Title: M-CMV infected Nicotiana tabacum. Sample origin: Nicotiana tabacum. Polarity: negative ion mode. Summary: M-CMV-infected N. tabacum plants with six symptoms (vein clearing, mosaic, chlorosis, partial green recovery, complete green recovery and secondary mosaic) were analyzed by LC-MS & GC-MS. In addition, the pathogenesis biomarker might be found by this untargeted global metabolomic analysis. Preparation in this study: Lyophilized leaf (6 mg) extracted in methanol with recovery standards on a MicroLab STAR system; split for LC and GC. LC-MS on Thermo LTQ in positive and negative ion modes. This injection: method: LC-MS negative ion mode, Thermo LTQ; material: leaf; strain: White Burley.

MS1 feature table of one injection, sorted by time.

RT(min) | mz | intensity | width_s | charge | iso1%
2.19 | 301.2 | 1.6e3 | 2 | - | -
2.19 | 257.2 | 1.6e3 | 2 | - | -
2.19 | 616.5 | 1.2e3 | 2 | - | -
2.19 | 433.3 | 1.2e3 | 2 | - | -
2.20 | 429.2 | 7.6e3 | 2 | 1 | 44
2.20 | 633.4 | 5.4e3 | 1 | 1 | 49
2.20 | 243.1 | 2.9e3 | 3 | - | -
2.20 | 287.2 | 2.7e3 | 4 | - | -
2.20 | 405.2 | 1.9e3 | 2 | - | -
2.20 | 250.2 | 1.8e3 | 3 | - | -
2.20 | 286.3 | 1.7e3 | 2 | - | -
2.20 | 303.0 | 1.6e3 | 3 | - | -
2.20 | 261.0 | 1.5e3 | 4 | - | -
2.20 | 241.1 | 7.6e3 | 2 | - | -
2.20 | 120.1 | 3.4e3 | 2 | - | -
2.20 | 249.1 | 2.1e3 | 5 | - | -
2.20 | 251.1 | 2.0e3 | 2 | - | -
2.20 | 396.2 | 1.1e3 | 4 | - | -
2.21 | 289.0 | 7.7e3 | 2 | 1 | 17
2.21 | 201.1 | 7.7e3 | 2 | - | -
2.21 | 211.0 | 5.0e3 | 2 | 1 | 25
2.21 | 96.2 | 1.9e3 | 7 | - | -
2.21 | 386.3 | 1.5e3 | 2 | - | -
2.22 | 245.1 | 2.7e3 | 2 | - | -
2.22 | 423.2 | 1.3e3 | 2 | - | -
2.23 | 456.3 | 1.4e3 | 7 | - | -
2.23 | 481.3 | 9.9e2 | 3 | 1 | 41
2.24 | 236.8 | 1.6e3 | 5 | - | -
2.24 | 159.0 | 1.0e4 | 2 | 1 | 19
2.24 | 264.2 | 1.4e3 | 8 | - | -
2.25 | 365.3 | 1.4e3 | 2 | - | -
2.26 | 289.1 | 3.8e3 | 3 | - | -
2.26 | 385.0 | 2.7e3 | 3 | - | -
2.26 | 389.3 | 1.8e3 | 4 | - | -
2.27 | 351.1 | 9.2e3 | 2 | 1 | 19
2.27 | 307.2 | 5.2e3 | 3 | - | -
2.27 | 417.2 | 2.3e3 | 2 | 1 | 38
2.27 | 292.2 | 1.6e3 | 2 | - | -
2.28 | 461.3 | 2.8e3 | 2 | - | -
2.28 | 433.2 | 2.2e3 | 3 | 1 | 47
2.28 | 192.1 | 1.9e3 | 3 | - | -
2.28 | 518.2 | 1.6e3 | 2 | 1 | 46
2.28 | 194.0 | 1.0e3 | 25 | - | -
2.28 | 367.9 | 7.9e3 | 2 | 1 | 18
2.28 | 407.3 | 1.5e3 | 3 | - | -
2.28 | 363.3 | 1.4e3 | 3 | - | -
2.28 | 233.1 | 1.3e3 | 5 | - | -
2.29 | 398.5 | 5.0e3 | 3 | - | -
2.29 | 277.2 | 1.4e3 | 4 | - | -
2.29 | 357.3 | 1.2e3 | 2 | - | -
2.29 | 367.3 | 1.1e3 | 3 | - | -
2.30 | 399.9 | 3.3e3 | 1 | - | -
2.30 | 218.0 | 2.0e3 | 2 | - | -
2.30 | 491.1 | 1.5e3 | 4 | - | -
2.30 | 317.3 | 1.2e3 | 2 | - | -
2.30 | 409.3 | 1.2e3 | 3 | - | -
2.31 | 336.2 | 2.7e3 | 4 | - | -
2.31 | 321.1 | 1.3e3 | 3 | - | -
2.31 | 250.9 | 1.2e3 | 4 | - | -
2.32 | 455.2 | 4.6e3 | 2 | - | -
2.32 | 513.3 | 2.2e3 | 12 | - | -
2.33 | 215.1 | 7.0e3 | 2 | 1 | 17
2.33 | 393.3 | 2.0e3 | 2 | - | -
2.33 | 361.1 | 1.4e3 | 2 | - | -
2.33 | 363.2 | 1.1e3 | 3 | - | -
2.34 | 784.2 | 3.9e3 | 1 | - | -
2.34 | 289.2 | 3.3e3 | 2 | - | -
2.34 | 265.1 | 1.7e3 | 2 | - | -
2.34 | 268.1 | 1.2e3 | 4 | - | -
2.35 | 417.3 | 2.0e3 | 2 | 1 | 36
2.35 | 272.2 | 1.0e3 | 3 | - | -
2.36 | 605.2 | 3.1e3 | 1 | - | -
2.36 | 349.3 | 2.0e3 | 2 | - | -
2.38 | 526.0 | 8.8e3 | 2 | 1 | 28
2.39 | 369.1 | 5.8e3 | 2 | - | -
2.39 | 356.2 | 1.8e3 | 2 | - | -
2.39 | 390.2 | 1.6e3 | 2 | - | -
2.39 | 471.3 | 1.3e3 | 2 | - | -
2.40 | 368.0 | 8.5e3 | 2 | - | -
2.40 | 342.2 | 2.2e3 | 2 | - | -
2.40 | 350.2 | 1.8e3 | 1 | - | -
2.41 | 517.1 | 1.9e3 | 4 | - | -
2.41 | 323.1 | 1.6e3 | 2 | - | -
2.41 | 518.1 | 1.2e3 | 1 | - | -
2.42 | 96.2 | 2.0e3 | 6 | - | -
2.42 | 385.2 | 1.8e3 | 2 | - | -
2.42 | 321.2 | 1.2e3 | 3 | - | -
2.42 | 191.0 | 8.2e3 | 2 | 1 | 17
2.42 | 438.8 | 7.0e3 | 3 | - | -
2.42 | 438.2 | 2.0e3 | 3 | - | -
2.42 | 383.3 | 1.3e3 | 2 | - | -
2.43 | 359.2 | 1.3e3 | 2 | - | -
2.44 | 264.2 | 2.4e3 | 6 | - | -
2.44 | 441.2 | 1.9e3 | 3 | - | -
2.44 | 486.2 | 1.7e3 | 2 | 1 | 45
2.44 | 400.0 | 1.7e3 | 5 | - | -
2.44 | 493.2 | 9.8e2 | 3 | - | -
2.45 | 221.0 | 6.4e3 | 2 | - | -
2.45 | 281.2 | 4.9e3 | 2 | - | -
2.45 | 468.7 | 4.0e3 | 2 | - | -
